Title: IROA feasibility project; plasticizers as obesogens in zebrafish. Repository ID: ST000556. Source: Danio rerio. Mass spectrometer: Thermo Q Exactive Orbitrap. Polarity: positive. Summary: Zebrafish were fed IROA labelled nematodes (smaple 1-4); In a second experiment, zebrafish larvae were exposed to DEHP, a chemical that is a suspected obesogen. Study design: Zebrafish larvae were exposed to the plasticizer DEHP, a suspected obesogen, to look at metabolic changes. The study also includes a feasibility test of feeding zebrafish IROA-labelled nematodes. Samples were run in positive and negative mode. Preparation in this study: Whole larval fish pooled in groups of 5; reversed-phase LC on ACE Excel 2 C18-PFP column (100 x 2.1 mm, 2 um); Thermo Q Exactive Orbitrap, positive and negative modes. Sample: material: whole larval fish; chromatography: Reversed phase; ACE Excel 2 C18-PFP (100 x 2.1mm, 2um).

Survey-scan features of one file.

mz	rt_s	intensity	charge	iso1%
70.065	50	1.5e5	-	-
138.052	50	1.3e5	-	-
79.520	50	1.0e5	-	-
117.068	50	4.4e4	-	-
325.113	51	1.4e5	1	14
204.171	51	8.7e4	-	-
221.112	51	5.2e4	-	-
154.967	51	4.5e4	-	-
298.113	51	4.0e4	-	-
127.039	51	2.4e5	1	6
145.049	51	1.9e5	1	7
85.028	51	1.9e5	-	-
129.102	51	1.6e5	1	6
191.038	51	5.2e4	-	-
148.096	51	3.7e4	-	-
200.044	51	1.2e5	2	17
360.149	51	6.9e4	-	-
248.124	52	1.3e5	1	12
196.081	52	1.1e5	-	-
211.551	52	7.8e4	2	36
199.063	52	5.5e4	-	-
147.076	52	1.5e5	1	5
102.535	52	4.6e4	-	-
161.092	52	2.5e5	1	7
82.537	53	2.0e5	-	-
173.051	53	9.4e4	-	-
82.022	53	4.0e4	-	-
139.963	53	1.5e5	-	-
285.128	53	2.1e5	1	8
170.032	53	1.8e5	-	-
117.102	53	1.4e5	-	-
112.062	53	1.0e5	-	-
139.067	53	9.0e4	-	-
235.091	53	6.3e4	-	-
269.184	53	5.1e4	-	-
288.147	53	2.0e5	1	11
136.093	53	1.9e5	-	-
266.164	53	1.7e5	-	-
249.155	53	1.6e5	-	-
263.146	53	1.5e5	1	12
162.076	53	1.4e5	-	-
160.133	53	9.0e4	-	-
252.173	53	8.8e4	-	-
274.156	53	6.1e4	-	-
291.165	53	5.2e4	-	-
175.107	53	4.9e4	-	-
72.055	53	4.2e4	-	-
106.086	54	1.5e5	-	-
214.051	54	4.5e4	-	-
97.969	54	4.1e4	-	-
216.028	54	3.6e4	-	-
271.138	54	1.1e5	-	-
142.962	54	6.1e4	-	-
173.092	54	3.9e4	-	-
82.026	54	1.7e5	-	-
126.972	54	4.2e4	-	-
116.107	54	7.2e4	-	-
196.072	54	6.5e4	-	-
148.039	54	5.0e4	-	-
205.081	54	4.9e4	-	-
353.090	55	5.6e4	-	-
90.092	55	1.6e5	-	-
117.085	55	2.7e5	-	-
136.048	55	2.3e5	1	4
191.102	55	1.4e5	1	10
249.107	55	3.9e4	-	-
152.022	55	5.2e4	-	-
82.537	56	1.7e5	-	-
160.102	56	4.0e4	-	-
127.072	56	1.2e5	-	-
171.027	56	9.7e4	-	-
205.118	57	6.3e4	-	-
184.094	57	5.6e4	-	-
159.044	57	3.7e4	-	-
219.098	58	5.5e4	-	-
140.043	58	5.5e4	-	-
138.055	58	8.5e4	-	-
166.102	58	4.3e4	-	-
181.049	59	6.4e4	2	17
160.037	59	4.9e4	-	-
282.117	59	2.2e5	1	11
203.052	59	1.2e5	-	-
169.541	59	4.2e4	-	-
162.007	60	1.1e5	-	-
249.108	61	4.0e4	-	-
144.102	61	7.3e4	-	-
175.107	61	9.9e4	1	7
126.027	61	6.9e4	-	-
193.988	61	6.4e4	-	-
104.045	61	4.7e4	-	-
172.618	62	4.6e4	-	-
147.112	63	1.4e5	1	7
169.094	63	1.3e5	-	-
125.515	63	1.0e5	-	-
117.102	63	9.8e4	-	-
129.102	63	1.6e5	1	7
157.011	63	8.1e4	-	-
116.510	63	7.9e4	-	-
244.129	63	4.4e4	-	-
172.977	63	5.5e4	-	-
148.061	63	3.9e4	-	-
216.072	64	3.7e4	-	-
185.065	65	1.4e5	-	-
110.071	65	8.2e4	-	-
220.068	65	7.0e4	1	12
172.044	65	5.4e4	1	20
160.536	65	2.6e5	2	12
142.525	65	9.2e4	-	-
289.022	65	8.3e4	1	12
157.050	65	7.7e4	-	-
141.054	65	5.2e4	-	-
169.050	65	3.7e4	-	-
163.038	65	2.1e5	2	14
126.066	65	8.9e4	-	-
173.164	66	1.9e5	1	11
80.050	66	3.8e4	-	-
142.047	66	1.1e5	-	-
123.103	67	4.3e4	-	-
159.076	68	4.9e4	-	-
255.096	69	1.2e5	1	13
90.503	69	5.4e4	-	-
123.055	69	5.1e4	-	-
91.524	69	6.8e4	-	-
162.973	69	2.3e5	-	-
80.021	69	1.8e5	-	-
139.053	69	1.7e5	-	-
97.534	69	5.8e4	-	-
137.001	69	4.4e4	-	-
219.972	69	3.8e4	-	-
74.096	70	2.4e5	1	5
180.983	70	8.2e4	1	19
100.014	70	7.3e4	-	-
178.945	70	6.8e4	-	-
106.517	70	6.5e4	-	-
127.513	70	6.5e4	-	-
88.506	70	5.4e4	-	-
107.000	70	4.3e4	-	-
116.005	70	1.4e5	-	-
240.986	70	6.2e4	-	-
176.128	70	5.8e4	-	-
102.003	70	5.1e4	-	-
124.079	70	1.3e5	-	-
138.059	70	5.0e4	-	-
116.977	70	4.8e4	-	-
151.084	70	3.6e4	-	-
129.102	70	3.0e5	1	6
121.096	70	9.7e4	-	-
123.103	70	5.2e4	-	-
130.590	70	4.3e4	-	-
145.097	71	5.1e4	-	-
268.113	71	6.4e4	-	-
106.023	71	2.3e5	-	-
244.129	71	2.1e5	-	-
236.110	71	9.3e4	1	17
112.050	71	3.9e4	-	-
205.118	72	2.7e5	1	8
193.002	72	2.2e5	1	5
159.112	72	2.2e5	1	8
119.018	72	2.1e5	-	-
170.012	72	1.8e5	1	6
94.515	72	1.3e5	-	-
152.002	72	1.1e5	-	-
128.986	72	8.8e4	-	-
146.997	72	8.5e4	-	-
201.620	72	8.3e4	-	-
135.003	72	8.2e4	-	-
203.114	72	8.0e4	-	-
175.107	72	7.2e4	-	-
165.007	72	6.5e4	-	-
190.963	72	6.3e4	-	-
97.991	72	5.1e4	-	-
128.023	72	5.1e4	-	-
216.018	72	4.3e4	-	-
185.984	72	4.0e4	-	-
104.022	72	3.9e4	-	-
197.612	72	3.7e4	-	-
128.070	72	3.6e4	-	-
188.022	72	1.9e5	-	-
130.526	72	7.5e4	-	-
110.975	72	6.5e4	-	-
115.530	72	6.5e4	-	-
112.526	72	4.1e4	-	-
90.548	72	4.8e4	-	-
148.096	73	7.1e4	-	-
172.116	73	4.5e4	3	26
102.535	73	4.9e4	-	-
141.065	74	5.0e4	-	-
131.081	74	4.8e4	-	-
146.117	75	2.3e5	1	7
189.123	75	3.8e4	-	-
82.537	77	2.1e5	-	-
159.112	77	1.7e5	1	9
244.129	77	1.5e5	-	-
236.110	77	7.0e4	1	16
273.154	77	4.2e4	-	-
211.002	77	5.0e4	-	-
164.994	77	4.8e4	-	-
219.133	78	6.0e4	-	-
83.536	78	3.6e4	-	-
233.124	79	6.4e4	-	-
162.076	79	5.4e4	-	-
113.034	81	7.2e4	-	-
102.535	81	5.0e4	-	-
126.027	82	4.1e4	-	-
125.515	84	4.9e4	-	-
137.023	84	1.3e5	-	-
198.037	84	9.4e4	1	7
158.045	85	1.3e5	1	6
134.045	85	2.2e5	-	-
90.504	86	4.2e4	-	-
136.062	86	1.7e5	1	5
107.070	86	8.3e4	-	-
148.018	87	8.2e4	-	-
124.097	87	7.6e4	-	-
291.116	87	7.2e4	1	13
190.012	87	2.8e5	-	-
153.054	87	2.1e5	-	-
198.062	87	5.6e4	-	-
197.114	87	4.7e4	-	-
236.008	87	4.5e4	-	-
102.535	87	4.0e4	-	-
90.548	87	3.9e4	-	-
82.537	88	1.5e5	-	-
150.077	89	6.0e4	-	-
173.092	89	4.9e4	-	-
130.602	89	4.1e4	-	-
102.535	91	4.4e4	-	-
82.026	92	1.2e5	-	-
308.090	92	5.0e4	-	-
130.097	93	6.7e4	-	-
244.092	94	2.9e5	1	11
112.050	94	2.5e5	1	5
169.061	94	7.7e4	1	12
266.074	94	3.8e4	-	-
124.063	94	7.2e4	-	-
146.092	95	5.9e4	-	-
257.096	97	4.0e4	-	-
115.039	98	2.1e5	1	5
129.055	98	8.6e4	-	-
197.011	98	3.7e4	-	-
120.077	98	5.7e4	-	-
114.531	98	4.4e4	-	-
113.060	98	2.2e5	1	5
109.526	100	3.8e4	-	-
125.032	101	1.8e5	-	-
103.050	101	1.5e5	1	8
100.529	101	3.8e4	-	-
89.071	103	9.4e4	-	-
349.053	103	9.6e4	1	12
190.143	104	5.7e4	1	11
115.520	104	4.6e4	-	-
189.123	105	3.7e4	-	-
152.031	105	8.7e4	-	-
124.526	105	4.2e4	-	-
109.028	105	3.7e4	-	-
134.534	105	8.2e4	-	-
155.031	105	6.0e4	-	-
331.160	105	8.8e4	-	-
323.143	105	4.6e4	1	18
185.030	107	4.3e4	-	-
126.027	107	3.8e4	-	-
79.520	107	8.2e4	-	-
169.047	108	5.5e4	-	-
361.181	109	1.3e5	1	16
126.514	110	1.0e5	-	-
157.027	110	7.6e4	-	-
158.031	110	6.2e4	-	-
278.027	110	7.6e4	-	-
176.997	110	7.1e4	-	-
451.019	110	5.0e4	-	-
283.007	110	3.0e5	-	-
116.024	110	3.0e5	-	-
293.999	110	2.9e5	1	4
317.051	110	2.6e5	1	6
419.083	110	2.0e5	-	-
435.047	110	1.7e5	-	-
133.032	110	1.7e5	-	-
237.011	110	1.6e5	-	-
255.011	110	1.3e5	-	-
226.014	110	1.1e5	1	13
244.112	110	1.1e5	-	-
149.024	110	1.0e5	-	-
72.007	110	1.0e5	-	-
243.018	110	9.3e4	-	-
194.524	110	9.3e4	-	-
137.015	110	9.0e4	-	-
128.009	110	8.7e4	-	-
146.020	110	8.0e4	-	-
151.042	110	7.7e4	-	-
217.525	110	7.4e4	-	-
116.013	110	6.7e4	-	-
136.039	110	6.1e4	-	-
237.000	110	6.1e4	-	-
297.971	110	5.7e4	-	-
232.076	110	5.2e4	-	-
156.509	110	5.0e4	-	-
633.093	110	4.6e4	-	-
210.039	110	4.6e4	-	-
269.017	110	4.5e4	-	-
297.032	110	3.9e4	-	-
90.017	110	3.9e4	-	-
215.017	110	3.8e4	-	-
297.002	110	3.7e4	-	-
154.050	110	3.7e4	-	-
215.077	110	1.2e5	-	-
247.998	110	7.9e4	-	-
140.534	110	7.0e4	-	-
180.040	110	5.8e4	-	-
190.498	110	4.7e4	-	-
171.006	110	4.2e4	-	-
121.072	111	1.5e5	-	-
160.533	111	4.3e4	-	-
353.143	111	4.7e4	-	-
108.536	111	4.2e4	-	-
244.129	112	2.5e5	-	-
236.110	112	1.3e5	1	16
128.107	112	6.3e4	-	-
168.066	112	6.8e4	-	-
126.027	114	3.7e4	-	-
175.107	116	1.1e5	1	7
139.050	117	2.9e5	1	7
273.652	117	5.8e4	-	-
183.051	118	5.5e4	-	-
295.066	118	3.0e5	1	11
182.104	118	1.3e5	1	8
126.524	118	5.2e4	-	-
138.043	118	1.0e5	-	-
175.001	119	2.3e5	1	5
79.520	119	9.5e4	-	-
102.535	119	5.1e4	-	-
153.073	120	4.0e4	-	-
75.026	121	5.5e4	-	-
93.036	122	4.4e4	-	-
117.055	124	8.3e4	-	-
205.118	130	4.7e4	-	-
244.129	130	9.9e4	-	-
126.027	130	5.0e4	-	-
236.110	130	5.0e4	1	16
112.050	131	2.6e5	-	-
228.097	131	6.7e4	1	12
250.079	131	8.6e4	1	12
266.053	131	4.9e4	-	-
154.083	132	4.5e4	-	-
90.548	133	4.2e4	-	-
232.128	133	1.7e5	-	-
122.027	133	1.6e5	-	-
179.004	133	6.3e4	-	-
104.034	133	4.8e4	-	-
110.519	134	1.8e5	-	-
101.023	134	8.6e4	-	-
123.048	134	6.4e4	-	-
145.029	134	1.5e5	-	-
131.032	134	1.5e5	-	-
224.110	134	9.1e4	-	-
202.020	134	3.7e4	-	-
82.537	135	8.4e4	-	-
84.081	135	6.7e4	-	-
79.022	143	4.6e4	-	-
164.147	149	8.5e4	-	-
97.534	149	4.0e4	-	-
140.152	150	1.4e5	-	-
143.162	150	6.8e4	-	-
95.153	150	1.2e5	-	-
90.504	150	3.9e4	-	-
79.022	150	4.0e4	-	-
88.076	151	9.9e4	-	-
89.034	151	1.4e5	-	-
106.992	151	6.0e4	-	-
102.535	151	5.3e4	-	-
104.523	151	3.8e4	-	-
79.520	151	1.0e5	-	-
143.959	151	1.0e5	-	-
154.083	151	9.4e4	-	-
136.115	152	5.0e4	-	-
160.104	152	2.2e5	-	-
126.990	152	1.0e5	-	-
114.971	152	5.3e4	-	-
222.074	152	4.8e4	-	-
133.099	152	4.7e4	-	-
100.932	152	4.0e4	-	-
119.045	152	3.8e4	-	-
139.119	152	1.3e5	-	-
169.976	152	6.5e4	-	-
90.110	152	6.0e4	-	-
140.962	152	5.1e4	-	-
145.954	152	5.0e4	-	-
125.071	152	4.1e4	-	-
79.520	153	1.0e5	-	-
142.962	153	6.2e4	1	11
134.106	153	5.1e4	-	-
90.549	154	4.1e4	-	-
175.107	164	4.3e4	-	-
171.534	164	8.9e4	-	-
245.076	165	9.5e4	1	12
267.058	165	5.2e4	-	-
142.123	167	1.2e5	1	10
92.010	168	3.8e4	-	-
148.018	171	7.7e4	-	-
97.534	171	4.0e4	-	-
121.040	173	1.6e5	1	6
